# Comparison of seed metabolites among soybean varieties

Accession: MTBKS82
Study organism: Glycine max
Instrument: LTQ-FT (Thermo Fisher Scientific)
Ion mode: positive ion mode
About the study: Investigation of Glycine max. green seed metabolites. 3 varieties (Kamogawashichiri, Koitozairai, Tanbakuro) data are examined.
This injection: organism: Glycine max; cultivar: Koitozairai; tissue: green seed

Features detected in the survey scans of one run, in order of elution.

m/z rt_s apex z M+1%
378.016 1083 1.7e3 - -
1101.784 1083 1.6e3 1 89
1102.750 1083 1.6e3 - -
381.036 1083 1.5e3 - -
1104.708 1083 1.0e3 - -
1119.633 1083 9.0e2 - -
1120.783 1083 8.1e2 - -
513.197 1085 5.0e3 - -
1118.813 1085 1.7e3 - -
266.233 1085 1.5e3 - -
235.173 1085 1.4e3 - -
1118.639 1085 1.4e3 1 90
810.390 1085 1.1e3 - -
559.343 1085 8.2e2 - -
117.589 1085 7.3e2 - -
1125.683 1091 1.3e3 - -
1102.581 1091 7.9e2 - -
391.196 1093 3.8e3 - -
376.019 1093 1.7e3 - -
810.349 1099 1.1e3 - -
609.241 1099 9.7e2 - -
571.130 1101 5.0e3 - -
198.185 1104 1.2e3 - -
811.924 1104 1.1e3 - -
387.202 1107 3.8e3 - -
589.225 1107 2.6e3 - -
198.185 1107 1.0e3 - -
451.110 1109 5.6e3 - -
289.071 1109 3.8e3 - -
468.160 1109 1.1e3 - -
608.274 1109 9.8e2 - -
188.017 1109 8.7e2 - -
280.082 1112 2.4e3 - -
378.016 1112 1.8e3 - -
380.038 1112 1.2e3 - -
387.166 1117 4.7e3 - -
584.268 1117 2.9e3 - -
540.613 1117 2.3e3 2 92
541.281 1117 1.6e3 - -
1119.553 1117 7.2e2 - -
406.196 1120 2.0e3 - -
540.612 1120 1.6e3 - -
378.016 1123 1.5e3 - -
376.019 1123 1.5e3 - -
510.180 1123 1.1e3 - -
511.108 1135 2.8e3 - -
376.019 1135 1.5e3 - -
609.266 1138 1.5e3 - -
1139.704 1138 7.8e2 - -
1103.756 1141 7.3e2 - -
1119.693 1143 1.8e3 - -
609.268 1143 1.3e3 - -
378.046 1143 1.3e3 - -
382.030 1143 8.2e2 - -
811.444 1143 8.1e2 - -
456.213 1146 3.3e3 - -
1119.780 1146 1.6e3 - -
487.124 1149 3.4e3 - -
422.202 1149 2.6e3 - -
405.176 1149 2.3e3 - -
1362.031 1149 2.0e3 - -
1362.198 1149 2.0e3 - -
387.166 1149 1.8e3 - -
810.942 1149 1.7e3 - -
1361.863 1149 1.7e3 - -
810.962 1149 1.3e3 - -
1361.694 1152 3.0e3 - -
1139.654 1157 4.6e3 - -
1119.817 1157 1.1e3 - -
642.241 1160 1.1e3 - -
811.394 1160 7.8e2 - -
380.022 1165 1.1e3 - -
1102.537 1165 9.3e2 - -
379.044 1165 8.1e2 - -
235.186 1165 7.9e2 - -
475.181 1168 6.1e3 - -
326.181 1168 5.2e3 - -
376.019 1168 1.7e3 - -
1141.658 1168 1.2e3 - -
475.191 1168 1.1e3 - -
378.050 1168 1.0e3 - -
417.091 1171 2.9e3 - -
405.176 1171 2.6e3 - -
378.016 1171 1.8e3 - -
198.185 1171 1.1e3 - -
810.461 1173 1.5e3 1 63
304.642 1173 1.0e3 - -
208.556 1175 5.7e3 - -
611.136 1175 3.8e3 - -
493.192 1175 3.5e3 - -
1025.392 1175 3.0e3 1 75
418.129 1175 2.6e3 - -
208.553 1175 1.3e3 - -
1123.732 1175 8.8e2 - -
417.131 1177 5.9e3 1 28
611.176 1177 2.8e3 - -
1124.680 1180 2.1e3 - -
1118.774 1180 2.0e3 - -
473.203 1182 2.3e3 - -
540.947 1182 2.2e3 - -
1119.693 1182 1.8e3 - -
1123.706 1182 1.7e3 1 49
490.212 1182 1.1e3 - -
597.121 1187 3.8e3 1 41
614.146 1187 2.9e3 - -
597.097 1187 2.4e3 - -
447.109 1189 5.7e3 - -
597.162 1189 2.9e3 - -
1055.403 1189 2.5e3 - -
597.172 1189 2.0e3 - -
597.183 1189 1.2e3 - -
470.357 1189 9.9e2 - -
382.029 1189 9.0e2 - -
1102.827 1189 7.5e2 - -
378.016 1192 1.9e3 - -
811.444 1192 8.6e2 - -
540.613 1194 2.2e3 - -
810.396 1194 1.4e3 - -
611.288 1194 1.2e3 - -
441.234 1197 3.2e3 - -
1146.754 1197 1.3e3 - -
567.113 1199 2.4e3 1 51
584.175 1199 1.7e3 - -
626.279 1199 1.1e3 - -
461.144 1202 4.1e3 - -
376.019 1202 1.6e3 - -
665.282 1205 3.9e3 - -
304.641 1205 1.3e3 - -
610.271 1208 2.4e3 - -
609.307 1208 2.1e3 - -
552.265 1208 1.9e3 - -
1118.597 1208 7.6e2 - -
469.354 1210 2.3e3 - -
304.634 1210 1.4e3 - -
911.283 1213 3.6e3 - -
609.255 1213 3.1e3 - -
551.854 1213 1.3e3 - -
541.282 1213 9.4e2 - -
1119.641 1213 9.0e2 - -
117.589 1213 8.4e2 - -
376.053 1213 8.1e2 - -
1140.657 1216 3.0e3 - -
595.142 1216 2.2e3 - -
405.197 1216 1.2e3 - -
1139.615 1216 9.4e2 - -
1123.677 1218 3.7e3 - -
554.151 1218 2.2e3 - -
537.103 1218 1.3e3 - -
625.292 1218 8.7e2 - -
610.297 1218 8.3e2 - -
565.156 1221 4.4e3 - -
382.103 1221 3.9e3 - -
382.118 1221 3.9e3 - -
486.208 1221 3.9e3 - -
378.016 1221 1.7e3 - -
537.145 1221 1.1e3 - -
224.186 1221 1.1e3 - -
995.279 1224 4.6e3 - -
597.082 1224 9.5e2 - -
625.249 1224 8.4e2 - -
391.087 1226 3.5e3 - -
298.567 1226 2.4e3 - -
614.134 1226 2.3e3 - -
598.174 1226 2.0e3 - -
613.140 1226 1.1e3 - -
308.001 1226 8.5e2 - -
811.392 1226 8.0e2 - -
1210.310 1229 6.0e3 - -
519.095 1229 5.8e3 - -
1193.285 1229 5.4e3 - -
597.173 1229 3.1e3 - -
597.184 1229 2.1e3 - -
307.080 1229 1.8e3 - -
381.036 1229 1.6e3 - -
520.127 1229 1.6e3 - -
307.083 1229 1.5e3 - -
307.087 1229 1.2e3 - -
376.054 1231 8.7e2 - -
188.018 1231 8.1e2 - -
376.019 1234 1.7e3 - -
198.185 1237 9.7e2 - -
584.138 1239 3.6e3 1 37
584.114 1239 1.9e3 - -
292.075 1239 1.4e3 - -
1150.291 1242 4.7e3 1 43
584.174 1242 4.6e3 - -
568.150 1242 3.1e3 - -
283.565 1242 2.7e3 - -
568.128 1242 2.3e3 - -
283.562 1242 2.0e3 - -
380.023 1242 1.0e3 - -
810.988 1242 7.3e2 - -
1118.777 1245 1.8e3 - -
810.348 1245 9.5e2 2 72
1102.580 1245 8.1e2 - -
1118.596 1245 7.2e2 - -
628.261 1247 2.0e3 - -
611.233 1247 1.9e3 - -
495.113 1247 1.7e3 - -
551.853 1247 1.3e3 - -
